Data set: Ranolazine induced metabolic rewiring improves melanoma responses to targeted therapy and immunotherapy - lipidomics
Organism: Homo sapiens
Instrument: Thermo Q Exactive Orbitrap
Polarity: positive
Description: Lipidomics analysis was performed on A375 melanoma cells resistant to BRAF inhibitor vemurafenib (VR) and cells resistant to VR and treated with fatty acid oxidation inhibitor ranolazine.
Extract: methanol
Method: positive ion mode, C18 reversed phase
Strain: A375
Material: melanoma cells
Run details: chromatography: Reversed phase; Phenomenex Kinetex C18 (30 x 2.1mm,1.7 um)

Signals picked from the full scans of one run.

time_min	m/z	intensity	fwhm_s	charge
0.37	262.9816	1.5e5	22	-
0.37	215.1253	1.2e5	19	-
0.37	178.0086	7.2e4	6	-
0.37	325.1623	6.3e4	15	-
0.39	417.2252	2.5e5	10	-
0.39	308.0911	2.2e5	12	-
0.39	444.2379	1.8e5	9	-
0.39	431.2180	1.7e5	5	-
0.39	261.1097	1.2e5	14	-
0.39	159.0418	1.0e5	15	-
0.39	208.9821	8.0e4	10	-
0.39	323.1468	7.4e4	15	-
0.39	329.1577	6.6e4	18	-
0.41	184.0736	1.7e5	31	-
0.41	175.1190	1.2e5	15	-
0.41	317.1150	7.1e4	14	-
0.43	399.1910	1.0e5	6	-
0.43	426.9878	8.7e4	11	-
0.43	285.2061	7.1e4	7	-
0.43	331.2090	5.8e4	10	-
0.43	233.0790	5.8e4	18	-
0.43	428.0369	5.5e4	22	-
0.43	218.1081	3.4e4	14	-
0.45	344.9844	2.1e5	18	-
0.45	247.0041	7.5e4	15	-
0.45	508.9903	7.0e4	12	-
0.45	180.9785	5.4e4	15	-
0.45	369.1889	5.1e4	14	-
0.45	365.1937	2.9e4	15	-
0.47	128.1073	2.1e5	132	1
0.47	377.1153	8.4e4	8	-
0.47	239.0892	6.2e4	19	-
0.47	195.1468	5.6e4	11	-
0.47	341.1568	5.1e4	10	-
0.47	168.1359	4.3e4	19	-
0.47	425.1361	4.2e4	8	-
0.47	307.1518	3.8e4	14	-
0.49	435.1687	1.7e5	9	1
0.49	335.1255	1.1e5	19	-
0.49	251.1254	7.2e4	14	-
0.49	140.0683	5.6e4	18	-
0.49	425.2148	3.8e4	13	-
0.51	293.1360	5.5e4	19	-
0.51	225.1088	3.1e4	60	-
0.51	199.1809	2.2e4	82	-
0.53	135.0841	3.8e4	88	-
0.53	170.0944	3.6e4	15	-
0.53	508.0042	3.4e4	37	-
0.53	315.1911	2.2e4	31	-
0.56	188.1760	5.9e4	22	-
0.56	186.1493	2.9e4	81	-
0.56	367.2113	2.8e4	19	-
0.56	342.3093	2.4e4	40	-
0.56	233.1493	2.3e4	23	-
0.56	126.0892	2.2e4	12	-
0.56	353.1581	2.0e4	9	-
0.56	379.1734	2.0e4	12	-
0.58	313.2378	8.2e4	12	-
0.58	187.0002	4.5e4	22	-
0.58	1054.3535	2.9e4	6	-
0.60	158.1655	3.0e4	29	-
0.60	391.8488	2.0e4	9	-
0.62	480.2026	5.5e4	8	-
0.62	369.8672	4.5e4	34	-
0.62	249.9080	3.2e4	48	-
0.66	521.2294	2.3e5	10	1
0.66	512.0630	1.0e5	9	-
0.66	514.0592	3.6e4	8	-
0.66	494.0730	3.1e4	10	-
0.66	167.0707	2.0e4	44	-
0.66	185.1540	1.7e4	22	-
0.66	239.2373	1.6e4	21	-
0.69	318.3009	8.6e4	8	-
0.69	528.0370	2.6e4	12	-
0.69	554.1773	1.7e4	27	-
0.69	286.2383	1.6e4	18	-
0.69	759.2235	1.5e4	16	-
0.71	274.2745	8.0e4	10	-
0.71	347.8852	2.4e4	30	-
0.71	489.8268	1.9e4	18	-
0.73	142.0352	1.9e4	42	-
0.73	192.1387	1.7e4	27	-
0.73	329.2073	1.5e4	12	-
0.73	172.1529	1.4e4	18	-
0.73	164.1074	1.4e4	6	-
0.75	277.1759	1.3e5	126	1
0.75	642.3759	4.4e4	8	-
0.75	230.1756	2.4e4	62	-
0.75	398.8411	2.3e4	31	-
0.75	454.8451	1.5e4	14	-
0.77	158.0129	4.3e4	70	-
0.77	432.2598	1.5e4	6	-
0.79	225.0434	3.0e4	16	-
0.79	224.0631	2.9e4	13	-
0.79	502.8262	2.8e4	30	-
0.79	334.8857	2.0e4	40	-
0.79	134.1179	1.9e4	56	-
0.79	225.0609	1.8e4	12	-
0.79	283.1756	1.5e4	12	-
0.82	223.0641	2.0e5	16	-
0.82	145.0974	2.8e4	83	-
0.82	504.0965	2.3e4	5	-
0.82	236.1650	1.7e4	9	-
0.82	369.2631	1.7e4	19	-
0.84	200.0598	1.9e5	91	-
0.84	181.0288	1.8e5	71	1
0.84	165.0513	8.8e4	69	-
0.84	241.0864	5.0e4	73	-
0.84	199.0016	4.2e4	86	-
0.84	329.2693	3.5e4	30	-
0.84	311.2586	2.9e4	36	-
0.84	199.0395	2.2e4	34	-
0.84	200.9971	2.0e4	42	-
0.84	227.2234	1.9e4	19	-
0.84	238.0156	1.7e4	34	-
0.84	222.0555	1.5e4	17	-
0.84	136.0219	1.4e4	12	-
0.86	221.1178	7.1e4	17	-
0.86	356.0768	2.2e4	32	-
0.86	203.1072	1.8e4	10	-
0.86	244.1913	1.3e4	12	-
0.88	294.2070	5.6e4	14	-
0.88	684.2039	2.2e4	61	-
0.88	174.1129	1.4e4	18	-
0.90	217.1956	1.5e4	12	-
0.90	353.3420	1.5e4	17	-
0.90	212.1650	1.3e4	5	-
0.92	327.2536	1.2e5	53	1
0.92	199.9995	2.9e4	71	-
0.95	304.3004	5.7e4	35	-
0.95	361.2743	5.4e4	10	-
0.95	621.3046	3.2e4	9	-
0.95	146.1179	2.4e4	61	-
0.95	446.2388	1.7e4	34	-
0.95	127.0757	1.5e4	19	-
0.95	154.0867	1.3e4	12	-
0.97	228.1963	1.9e4	48	-
0.97	345.2642	1.8e4	18	-
0.97	448.2558	1.5e4	14	-
0.97	278.1604	1.5e4	13	-
0.99	447.1811	3.3e5	8	1
0.99	464.2078	1.6e5	8	1
0.99	140.0021	1.3e5	84	-
0.99	534.2863	6.7e4	8	1
0.99	188.1285	1.9e4	57	-
0.99	202.1442	1.4e4	23	-
1.01	184.0823	1.6e5	88	-
1.01	152.0476	3.5e4	78	-
1.01	176.1398	3.5e4	70	-
1.01	288.2902	2.7e4	6	-
1.01	362.2543	2.4e4	78	-
1.01	210.1131	1.8e4	43	-
1.01	291.1957	1.5e4	22	-
1.01	151.0969	1.4e4	9	-
1.03	660.4905	2.9e4	6	-
1.03	358.2222	1.6e4	23	-
1.03	419.3158	1.6e4	16	-
1.03	377.1967	1.4e4	10	-
1.05	616.4641	5.1e4	5	-
1.05	260.1176	3.5e4	79	-
1.05	200.0234	2.3e4	51	-
1.05	303.2326	2.0e4	10	-
1.05	485.2725	1.5e4	10	-
1.08	572.4376	6.4e4	7	-
1.08	388.2541	1.7e4	10	-
1.08	362.2906	1.6e4	19	-
1.08	153.1277	1.5e4	29	-
1.10	528.4115	8.3e4	7	-
1.12	484.3854	1.1e5	5	-
1.12	468.3096	6.1e4	10	-
1.12	139.9882	2.1e4	51	-
1.12	332.2069	2.1e4	29	-
1.12	505.3130	1.8e4	9	-
1.12	136.0218	1.6e4	10	-
1.12	205.1955	1.4e4	14	-
1.14	440.3592	1.1e5	5	-
1.14	236.1649	1.8e4	13	-
1.14	172.0972	1.4e4	13	-
1.14	286.2383	1.3e4	12	-
1.16	396.3326	7.9e4	5	-
1.16	332.1709	1.9e4	48	-
1.16	164.1074	1.7e4	30	-
1.16	476.2867	1.6e4	27	-
1.16	363.2526	1.6e4	26	-
1.16	153.1026	1.4e4	9	-
1.18	335.2797	4.5e4	6	-
1.18	417.3370	4.1e4	9	-
1.18	341.2694	2.1e4	16	-
1.18	169.1339	1.6e4	39	-
1.18	327.2172	1.5e4	18	-
1.18	381.2277	1.5e4	6	-
1.21	345.1851	9.8e4	8	1
1.21	347.8850	1.8e4	5	-
1.21	218.0705	1.8e4	34	-
1.21	554.1772	1.6e4	10	-
1.23	257.2116	6.5e4	16	-
1.23	297.2049	5.5e4	6	-
1.23	159.0332	3.9e4	92	-
1.23	309.2276	2.2e4	48	-
1.23	281.2116	1.9e4	9	-
1.23	419.2632	1.7e4	16	-
1.23	504.3182	1.5e4	8	-
1.23	383.2436	1.5e4	13	-
1.25	494.3253	1.1e5	13	1
1.25	810.5588	3.1e4	9	-
1.25	234.1341	1.7e4	44	-
1.25	201.0632	1.6e4	34	-
1.27	766.5323	3.9e4	7	-
1.27	452.2780	3.0e4	12	-
1.27	367.2472	2.7e4	47	-
1.27	202.1805	2.0e4	56	-
1.27	225.2216	1.9e4	7	-
1.27	189.1642	1.5e4	14	-
1.29	520.3411	9.9e4	9	-
1.29	544.3408	9.5e4	7	-
1.29	678.4802	5.2e4	7	-
1.29	722.5059	4.7e4	5	-
1.29	132.1420	4.3e4	12	-
1.29	244.1399	4.0e4	79	-
1.29	221.1906	1.5e4	12	-
1.29	151.1484	1.5e4	29	-
1.31	634.4538	5.1e4	7	-
1.31	390.2679	4.1e4	8	-
1.31	371.3277	2.5e4	33	-
1.31	482.3257	2.5e4	8	-
1.31	219.2112	1.9e4	57	-
1.34	526.2940	1.3e5	8	1
1.34	590.4275	3.6e4	14	-
1.34	207.1747	1.8e4	29	-
1.34	127.0757	1.5e4	14	-
1.36	502.2939	3.2e5	8	1
1.36	332.3318	1.0e5	31	1
1.36	693.3756	5.1e4	5	-
1.36	546.4013	4.0e4	10	-
1.36	318.3009	3.7e4	16	-
1.36	206.0897	2.3e4	56	-
1.36	485.2725	1.9e4	13	-
1.36	485.3598	1.7e4	8	-
1.36	167.1547	1.7e4	10	-
1.38	466.3302	1.7e5	7	1
1.38	339.2901	1.3e5	23	1
1.38	397.2939	5.2e4	14	-
1.38	411.2513	3.5e4	12	-
1.38	479.3198	2.4e4	30	-
1.38	211.0973	2.2e4	43	-
1.38	300.2622	2.2e4	8	-
1.38	185.0823	1.8e4	44	-
1.40	373.2956	3.3e5	8	1
1.40	390.3220	2.5e5	8	1
1.40	395.2776	2.4e5	9	1
1.40	431.3488	2.2e5	12	1
1.40	357.3007	1.8e5	16	1
1.40	230.2483	1.1e5	60	1
1.40	313.1440	1.1e5	56	1
1.40	265.2531	8.9e4	17	-
1.40	253.2531	3.2e4	31	-
1.40	245.2268	2.8e4	30	-
1.40	247.2425	2.6e4	13	-
1.40	192.0740	2.1e4	12	-
1.40	229.1077	1.9e4	20	-
1.42	528.3093	1.5e5	7	1
1.42	281.2479	7.7e4	80	-
1.42	203.1132	5.8e4	119	-
1.42	403.2331	5.7e4	8	-
1.42	267.1722	4.7e4	40	-
1.42	381.3006	3.9e4	17	-
1.42	508.3411	3.4e4	10	-
1.42	177.0438	3.2e4	78	-
1.42	251.1859	2.7e4	79	-
1.42	571.3615	2.6e4	7	-
1.42	186.0799	2.6e4	58	-
1.42	458.3482	2.6e4	12	-
1.42	156.1023	2.4e4	77	-
1.42	246.1705	2.4e4	57	-
1.42	184.1336	2.2e4	75	-
1.42	283.2272	2.1e4	62	-
1.42	358.2221	2.0e4	25	-
1.42	385.2221	1.8e4	51	-
1.42	249.9081	1.8e4	5	-
1.42	150.0917	1.8e4	56	-
1.42	444.2964	1.8e4	16	-
1.42	177.0914	1.7e4	47	-
1.44	282.2797	2.4e5	7	-
1.44	300.2903	1.3e5	8	-
1.44	491.3609	6.1e4	4	-
1.44	235.2063	3.7e4	64	-
1.44	600.4683	3.1e4	20	-
1.44	272.2589	2.9e4	44	-
1.44	462.2904	2.0e4	8	-
1.44	401.2284	1.7e4	16	-
1.47	599.3162	1.1e5	5	-
1.47	210.1207	1.9e4	26	-
1.47	180.1096	1.9e4	30	-
1.49	315.1748	2.7e5	5	1
1.49	601.3362	1.9e5	5	-
1.49	556.4421	4.4e4	25	-
1.49	518.3213	3.7e4	9	-
1.49	419.3157	2.0e4	17	-
1.49	175.1486	2.0e4	25	-
1.49	173.1329	1.8e4	30	-
1.51	526.3152	3.5e5	5	1
1.51	583.3255	3.0e5	5	1
1.51	408.3245	1.7e5	5	-
1.51	284.3317	1.0e5	13	-
1.51	512.4165	4.9e4	26	-
1.51	298.3475	4.0e4	34	-
1.51	342.3094	3.8e4	14	-
1.51	341.2694	2.7e4	23	-
1.51	353.2329	2.0e4	26	-
1.51	210.0846	1.9e4	46	-
1.51	153.0549	1.8e4	10	-
1.51	434.2395	1.8e4	12	-
1.53	454.2939	1.6e5	7	1
1.53	557.3239	8.7e4	4	-
1.53	468.3907	6.0e4	23	-
1.53	302.3059	6.0e4	5	-
1.53	424.3642	5.2e4	27	-
1.53	311.2222	2.5e4	78	-
1.53	135.1171	2.2e4	78	-
1.53	460.2920	2.2e4	46	-
1.53	369.1254	2.1e4	14	-
1.53	312.2983	1.8e4	8	-
1.53	242.1392	1.7e4	8	-
1.55	475.3002	1.5e5	13	1
1.55	313.2379	1.2e5	8	-
1.55	492.3248	5.4e4	4	-
1.55	239.2010	3.0e4	79	-
1.55	658.5111	2.3e4	12	-
1.55	383.2435	1.7e4	7	-
1.57	299.2223	1.9e5	8	-
1.57	199.1697	3.4e4	70	-
1.57	327.2174	3.1e4	18	-
1.57	217.1956	2.3e4	40	-
1.57	363.3112	2.2e4	8	-
1.57	321.2795	2.1e4	29	-
1.57	447.3070	2.0e4	10	-
1.57	262.1654	1.9e4	52	-
1.57	207.1748	1.8e4	5	-
1.60	480.3458	2.4e5	7	-
1.60	285.2066	2.0e5	7	-
1.60	677.3809	1.0e5	5	-
1.60	301.2014	5.1e4	7	-
1.60	429.2607	3.6e4	36	-
1.60	313.2015	3.1e4	13	-
1.60	225.1853	2.9e4	78	-
1.60	283.1909	2.4e4	69	-
1.60	284.2953	2.4e4	20	-
1.60	383.2063	2.3e4	27	-
1.60	380.3374	2.1e4	14	-
1.60	323.2952	2.0e4	17	-
1.62	480.3098	3.4e5	8	1
1.62	271.1909	2.0e5	5	-
1.62	427.2678	1.6e5	8	-
1.62	627.4811	1.1e5	5	-
1.62	445.1952	9.2e4	4	-
1.62	320.2802	8.4e4	4	-
1.62	326.3787	7.0e4	18	-
1.62	211.2061	5.6e4	5	-
1.62	443.2408	5.2e4	9	-
1.62	463.3383	3.9e4	9	-
1.62	258.2797	3.5e4	23	-
1.62	347.2176	3.3e4	12	-
1.62	299.1859	3.1e4	33	-
1.62	573.3762	2.9e4	8	-
1.62	179.1434	2.9e4	78	-
1.62	241.1802	2.9e4	81	-
1.62	158.1543	2.7e4	82	-
1.62	277.2165	2.6e4	81	-
1.62	507.2925	2.3e4	16	-
1.62	545.3093	2.3e4	10	-
1.62	167.1434	2.2e4	70	-
1.62	211.1444	2.1e4	73	-
1.62	157.1227	2.1e4	61	-
1.62	152.0709	1.9e4	72	-
1.62	381.2275	1.8e4	22	-
1.64	257.1752	1.4e5	5	-
1.64	243.1596	1.1e5	7	-
1.64	570.4579	5.8e4	20	-
1.64	510.3571	5.5e4	5	-
1.64	402.3586	4.7e4	21	-
1.64	614.4843	3.9e4	22	-
1.64	371.2800	3.4e4	12	-
1.64	222.1493	3.1e4	79	-
1.64	221.1541	2.9e4	81	-
1.64	308.1861	2.7e4	68	-
1.64	591.3507	2.6e4	13	-
1.64	561.3402	2.6e4	9	-
1.64	205.1228	2.5e4	78	-
1.64	249.1490	2.4e4	75	-
1.64	316.2125	2.3e4	68	-
1.64	169.1339	2.2e4	21	-
1.64	153.1277	2.1e4	38	-
1.64	587.3561	1.9e4	9	-
1.64	210.1132	1.9e4	13	-
1.64	446.2390	1.9e4	16	-
1.66	229.1438	9.9e4	68	-
1.66	383.3164	7.5e4	5	-
1.66	245.1388	3.7e4	27	-
1.66	374.2546	2.0e4	20	-
1.66	433.2914	1.9e4	8	-
